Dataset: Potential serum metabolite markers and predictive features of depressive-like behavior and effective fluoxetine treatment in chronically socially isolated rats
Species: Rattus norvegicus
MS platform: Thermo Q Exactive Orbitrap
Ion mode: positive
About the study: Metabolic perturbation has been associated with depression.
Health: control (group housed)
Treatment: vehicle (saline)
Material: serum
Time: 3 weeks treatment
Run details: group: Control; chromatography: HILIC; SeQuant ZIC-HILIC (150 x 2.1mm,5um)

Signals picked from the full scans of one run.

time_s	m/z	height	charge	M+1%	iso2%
378	590.1983	8.5e4	-	-	-
378	328.2473	7.6e4	-	-	-
378	467.2999	7.6e4	-	-	-
378	141.1132	6.7e4	-	-	-
378	302.3040	6.4e4	-	-	-
378	155.1176	5.8e4	-	-	-
378	214.1433	4.5e4	-	-	-
378	462.1513	3.9e4	-	-	-
378	143.1176	3.7e4	-	-	-
378	141.9580	3.4e4	-	-	-
378	129.1038	3.3e4	-	-	-
378	326.3773	2.5e4	-	-	-
382	116.1068	1.2e6	1	6	-
382	124.0867	9.0e4	-	-	-
382	256.0726	8.0e4	-	-	-
382	340.2470	6.5e4	-	-	-
382	96.0441	5.0e4	-	-	-
382	239.1482	4.7e4	-	-	-
382	144.1380	2.7e4	-	-	-
382	83.0444	2.6e4	-	-	-
385	316.2473	1.3e6	1	16	-
385	250.1431	2.3e5	-	-	-
385	504.2635	1.6e5	-	-	-
385	210.0866	1.6e5	-	-	-
385	160.0966	1.5e5	-	-	-
385	242.0844	1.5e5	-	-	-
385	690.5048	7.7e4	-	-	-
385	254.1114	7.3e4	-	-	-
385	100.1118	4.0e4	-	-	-
385	141.9830	3.4e4	-	-	-
385	183.0096	2.9e4	-	-	-
389	314.2316	1.3e6	1	20	-
389	84.0572	1.0e6	-	-	-
389	191.0618	6.1e5	-	-	-
389	141.0098	3.3e5	-	-	-
389	193.0588	1.7e5	-	-	-
389	125.1071	1.5e5	-	-	-
389	63.5224	1.1e5	-	-	-
389	143.0069	9.7e4	-	-	-
389	182.0363	7.2e4	-	-	-
389	170.0961	5.8e4	-	-	-
389	233.1280	5.7e4	-	-	-
389	130.0609	4.9e4	-	-	-
389	716.5201	4.2e4	-	-	-
392	158.1536	1.4e6	-	-	-
392	533.3242	8.5e5	-	-	-
392	480.2766	5.1e5	-	-	-
392	342.3356	5.0e5	1	24	-
392	64.0159	4.3e5	-	-	-
392	755.3686	4.1e5	-	-	-
392	516.2976	3.3e5	-	-	-
392	105.0421	2.9e5	-	-	-
392	370.3668	2.6e5	-	-	-
392	186.0671	2.4e5	-	-	-
392	366.3357	2.4e5	1	16	-
392	172.1328	7.4e4	-	-	-
392	116.0563	6.9e4	-	-	-
392	753.3506	5.6e4	-	-	-
392	218.0728	3.7e4	-	-	-
395	242.1742	5.9e5	-	-	-
395	358.1848	4.5e5	-	-	-
395	436.1590	4.3e5	-	-	-
395	658.2034	4.3e5	-	-	-
395	142.1224	3.8e5	-	-	-
395	548.2901	2.0e5	-	-	-
395	220.0518	1.9e5	-	-	-
395	97.0758	1.6e5	-	-	-
395	660.2013	1.2e5	-	-	-
395	254.1014	1.0e5	-	-	-
395	368.3510	9.3e4	-	-	-
395	129.0695	8.3e4	-	-	-
395	172.0964	8.2e4	-	-	-
395	288.1548	7.1e4	-	-	-
395	111.0550	6.8e4	-	-	-
395	190.0413	5.5e4	-	-	-
395	139.0540	5.0e4	-	-	-
395	165.0097	5.0e4	-	-	-
395	175.0306	5.0e4	-	-	-
395	108.0806	4.7e4	-	-	-
395	77.0377	4.5e4	-	-	-
395	107.0602	4.1e4	-	-	-
398	288.2161	1.5e6	1	21	-
398	128.0618	1.1e6	1	9	10
398	181.0411	1.1e6	1	12	34
398	179.0255	9.7e5	1	17	36
398	84.0806	7.9e5	-	-	-
398	152.0258	6.5e5	-	-	-
398	170.0722	5.6e5	1	18	-
398	182.0961	4.5e5	1	13	-
398	204.0572	4.4e5	-	-	-
398	162.0227	4.3e5	-	-	-
398	246.0672	3.1e5	-	-	-
398	169.0645	2.3e5	-	-	-
398	240.1017	2.0e5	-	-	-
398	149.0456	2.0e5	-	-	-
398	248.0641	1.4e5	-	-	-
398	83.0513	1.4e5	-	-	-
398	140.0259	1.2e5	-	-	-
398	83.0802	1.2e5	-	-	-
398	131.0853	1.0e5	-	-	-
